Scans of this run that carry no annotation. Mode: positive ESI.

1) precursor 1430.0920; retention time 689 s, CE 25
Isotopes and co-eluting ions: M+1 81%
95.0858 3
313.2729 6
339.2885 100
364.2603 15
390.2759 24
561.5233 6
587.5388 8

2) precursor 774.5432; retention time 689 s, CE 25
184.0728 100
185.0764 14
186.0774 5

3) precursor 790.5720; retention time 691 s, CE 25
86.0968 3
184.0728 100
185.0764 24
186.0774 9
385.2727 7

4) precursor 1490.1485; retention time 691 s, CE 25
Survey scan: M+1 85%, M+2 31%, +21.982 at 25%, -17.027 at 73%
184.0728 100
617.5490 3
788.6144 17

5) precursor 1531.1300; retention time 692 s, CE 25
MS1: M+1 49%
81.0703 4
86.0968 3
95.0858 3
184.0728 100
185.0766 7
307.2987 4
361.2727 26
362.2763 9
387.2884 37
388.2919 14
392.2914 27
393.2949 8
637.5513 3
772.6207 4
773.6262 3

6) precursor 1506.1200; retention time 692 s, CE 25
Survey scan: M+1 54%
86.0967 3
95.0857 4
184.0728 100
185.0764 3
307.2991 3
339.2886 29
361.2728 15
362.2763 8
387.2883 40
390.2757 10
392.2913 21
393.2946 4
587.5376 3
637.5541 5
734.6050 3
746.6037 5
772.6195 4

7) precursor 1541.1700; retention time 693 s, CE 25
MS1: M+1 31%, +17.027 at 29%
184.0728 100
185.0765 6
788.6137 9
789.6177 10

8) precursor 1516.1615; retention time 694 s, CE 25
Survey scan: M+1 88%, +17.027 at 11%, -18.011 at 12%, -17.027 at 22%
184.0728 100
788.6143 19

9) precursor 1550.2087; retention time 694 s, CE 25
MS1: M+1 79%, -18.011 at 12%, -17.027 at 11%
86.0967 4
184.0727 100
762.5987 11
788.6140 11
1550.2083 5

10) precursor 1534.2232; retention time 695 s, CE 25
86.0967 4
184.0728 100
746.6042 9
788.6141 5
1534.2083 3

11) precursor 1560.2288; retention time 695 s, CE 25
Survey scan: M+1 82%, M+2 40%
86.0968 4
184.0728 100
772.6208 9
788.6142 6
1560.2247 4

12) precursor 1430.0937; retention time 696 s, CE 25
95.0858 3
311.2569 7
313.2729 5
339.2885 100
364.2601 14
390.2757 24
561.5229 6
587.5383 8

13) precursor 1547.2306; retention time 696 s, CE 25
86.0968 4
184.0727 100
185.0764 3
759.6189 4
788.6144 6

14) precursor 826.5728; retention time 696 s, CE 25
86.0967 7
162.9552 11
184.0728 100
767.4965 11

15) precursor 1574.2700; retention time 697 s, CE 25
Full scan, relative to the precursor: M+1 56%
86.0968 4
184.0728 100
185.0764 6
788.6144 4
789.6181 3

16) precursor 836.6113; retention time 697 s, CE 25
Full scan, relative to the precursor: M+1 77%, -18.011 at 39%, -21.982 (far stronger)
86.0967 24
146.9814 76
184.0729 100
185.0769 3
467.2518 4
631.5644 26
653.5465 80
777.5381 51
836.6129 67

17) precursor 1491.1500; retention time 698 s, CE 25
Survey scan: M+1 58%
184.0728 100
185.0764 7
788.6141 11
789.6174 12

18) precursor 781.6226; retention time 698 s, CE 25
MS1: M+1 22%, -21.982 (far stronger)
86.0968 20
146.9814 25
184.0728 6
264.2683 4
576.5588 3
598.5519 100
722.5410 93
781.6121 43

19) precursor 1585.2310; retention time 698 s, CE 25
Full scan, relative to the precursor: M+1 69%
86.0967 5
184.0728 100
185.0764 6
788.6141 5
789.6174 5
796.6193 5
797.6227 5

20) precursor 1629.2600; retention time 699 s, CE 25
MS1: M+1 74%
86.0967 4
184.0727 100
185.0763 6
814.6296 12
815.6328 13
1629.2570 4

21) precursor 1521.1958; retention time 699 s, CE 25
86.0967 3
184.0727 100
185.0763 6
732.5863 4
733.5886 3
788.6138 4
789.6166 4
1521.1982 4

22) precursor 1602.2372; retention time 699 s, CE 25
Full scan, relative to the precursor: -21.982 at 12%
86.0968 4
184.0728 100
788.6140 12
814.6298 12
1602.2373 4

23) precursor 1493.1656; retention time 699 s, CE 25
184.0728 100
185.0764 9
788.6138 9
789.6172 11

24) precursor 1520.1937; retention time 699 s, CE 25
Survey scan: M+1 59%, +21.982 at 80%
86.0967 3
184.0728 100
732.5850 6
788.6141 8
1520.1920 4

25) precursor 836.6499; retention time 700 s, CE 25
86.0968 27
146.9815 83
184.0729 100
467.2514 4
631.5646 27
653.5466 85
777.5386 50

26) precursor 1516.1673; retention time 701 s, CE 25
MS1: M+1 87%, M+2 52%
184.0728 100
788.6141 22
814.6299 3

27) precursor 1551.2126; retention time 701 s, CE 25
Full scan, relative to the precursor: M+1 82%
86.0968 4
184.0728 100
185.0764 9
762.6004 6
763.6027 5
788.6143 5
789.6178 6
1551.2142 4

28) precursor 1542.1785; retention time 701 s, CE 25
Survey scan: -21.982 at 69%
86.0967 3
184.0728 100
788.6140 10
814.6298 9

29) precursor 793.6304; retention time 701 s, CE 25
86.0968 6
184.0728 100
185.0764 26
186.0773 32
187.0808 10
188.0821 3
415.3195 3
416.3232 5
793.6421 10

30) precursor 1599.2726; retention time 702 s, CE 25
86.0968 7
146.9814 9
184.0728 100
627.5310 7
628.5342 6
751.5232 6
752.5267 5
788.6144 8
810.5965 12
811.5940 11

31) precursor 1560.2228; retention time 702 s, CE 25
86.0968 4
184.0728 100
772.6195 9
788.6144 6
1560.2267 4

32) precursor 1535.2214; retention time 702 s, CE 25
86.0968 3
184.0728 100
185.0765 7
746.6035 8
747.6074 8
788.6148 4
789.6179 5
1535.2135 4

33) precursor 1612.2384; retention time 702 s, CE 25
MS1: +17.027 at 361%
86.0968 10
146.9815 8
184.0728 100
185.0765 9
198.0885 6
504.3439 3
627.5305 6
751.5231 5
789.6174 3
810.5962 10
811.5991 6
823.6381 3
836.6110 3
1612.2537 4

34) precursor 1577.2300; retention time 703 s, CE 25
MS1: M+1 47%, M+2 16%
86.0968 4
184.0727 100
185.0764 6
788.6144 12
789.6178 12
1577.2262 4

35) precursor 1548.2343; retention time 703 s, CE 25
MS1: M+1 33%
86.0968 3
184.0728 100
185.0765 5
760.6135 6
788.6146 6
1548.2207 3

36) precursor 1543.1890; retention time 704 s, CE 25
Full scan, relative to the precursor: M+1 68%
86.0967 3
184.0728 100
185.0764 6
788.6132 6
789.6182 5
814.6309 5
815.6331 6

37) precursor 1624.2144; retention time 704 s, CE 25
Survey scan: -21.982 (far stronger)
86.0967 35
146.9814 65
184.0728 95
185.0765 7
198.0885 13
605.5492 15
627.5308 48
631.5648 13
650.5830 3
651.5860 4
653.5462 51
751.5228 42
775.5784 4
777.5383 41
802.6284 3
810.5961 100
811.5943 6
834.6516 5
835.6534 3
836.6118 97
1624.2266 13

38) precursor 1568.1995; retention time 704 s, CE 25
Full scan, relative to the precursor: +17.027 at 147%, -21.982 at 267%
86.0968 10
146.9814 12
184.0729 100
185.0765 4
198.0887 4
605.5463 3
627.5302 10
721.5109 7
751.5221 9
780.5842 10
788.6138 10
810.5958 21
814.6300 7

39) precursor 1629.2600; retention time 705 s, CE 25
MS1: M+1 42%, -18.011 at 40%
86.0968 4
184.0727 100
185.0764 7
814.6300 11
815.6331 11
1629.2578 3

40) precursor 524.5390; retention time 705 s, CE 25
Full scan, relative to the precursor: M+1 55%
97.1014 3
104.1071 43
184.0729 58
256.2628 29
268.2991 100
286.3097 20
506.3595 8
506.5285 57
524.5396 22

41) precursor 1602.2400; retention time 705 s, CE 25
86.0967 4
184.0728 100
788.6140 12
814.6297 12
1602.2393 4

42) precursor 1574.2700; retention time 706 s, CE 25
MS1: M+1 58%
86.0968 4
184.0728 100
185.0764 5
788.6142 4
789.6173 3

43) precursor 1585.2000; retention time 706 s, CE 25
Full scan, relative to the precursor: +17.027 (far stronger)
86.0967 5
184.0728 100
185.0764 6
788.6147 5
789.6180 4
814.6340 4
815.6368 4

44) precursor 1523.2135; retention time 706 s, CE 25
86.0968 4
184.0728 100
185.0764 7
734.6041 7
735.6074 7
788.6144 4
789.6171 5
1523.2128 4

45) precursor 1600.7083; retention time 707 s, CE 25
86.0968 5
184.0728 100
185.0764 7
788.6150 3
789.6182 3

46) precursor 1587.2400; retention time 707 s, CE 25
86.0968 7
184.0728 100
185.0764 7
198.0886 4
504.3436 4
788.6143 3
798.6356 4
799.6389 5
1587.2192 4

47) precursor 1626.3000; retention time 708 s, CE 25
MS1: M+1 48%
86.0968 7
146.9815 6
184.0728 100
185.0764 5
811.5947 4
814.6310 4
815.6341 4
837.6157 4
838.6232 3

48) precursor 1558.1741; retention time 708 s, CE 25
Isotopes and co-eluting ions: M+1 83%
86.0968 3
184.0729 100
788.6146 18

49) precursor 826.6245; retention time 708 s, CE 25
86.0968 9
162.9553 18
184.0729 100
767.4971 17

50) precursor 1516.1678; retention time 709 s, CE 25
184.0728 100
605.5476 4
629.5488 3
788.6150 15

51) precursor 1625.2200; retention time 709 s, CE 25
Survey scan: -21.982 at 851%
86.0968 10
146.9815 12
184.0729 100
198.0886 4
627.5307 5
628.5335 4
653.5469 6
654.5507 4
751.5232 5
752.5261 4
777.5392 4
778.5431 4
810.5969 9
811.5946 9
814.6321 8
836.6122 9
837.6155 9

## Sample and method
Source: Homo sapiens
Mass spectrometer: ABI Sciex 6600 TripleTOF
Material: Cultured cells
Strain: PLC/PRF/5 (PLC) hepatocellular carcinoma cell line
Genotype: wild type
Sample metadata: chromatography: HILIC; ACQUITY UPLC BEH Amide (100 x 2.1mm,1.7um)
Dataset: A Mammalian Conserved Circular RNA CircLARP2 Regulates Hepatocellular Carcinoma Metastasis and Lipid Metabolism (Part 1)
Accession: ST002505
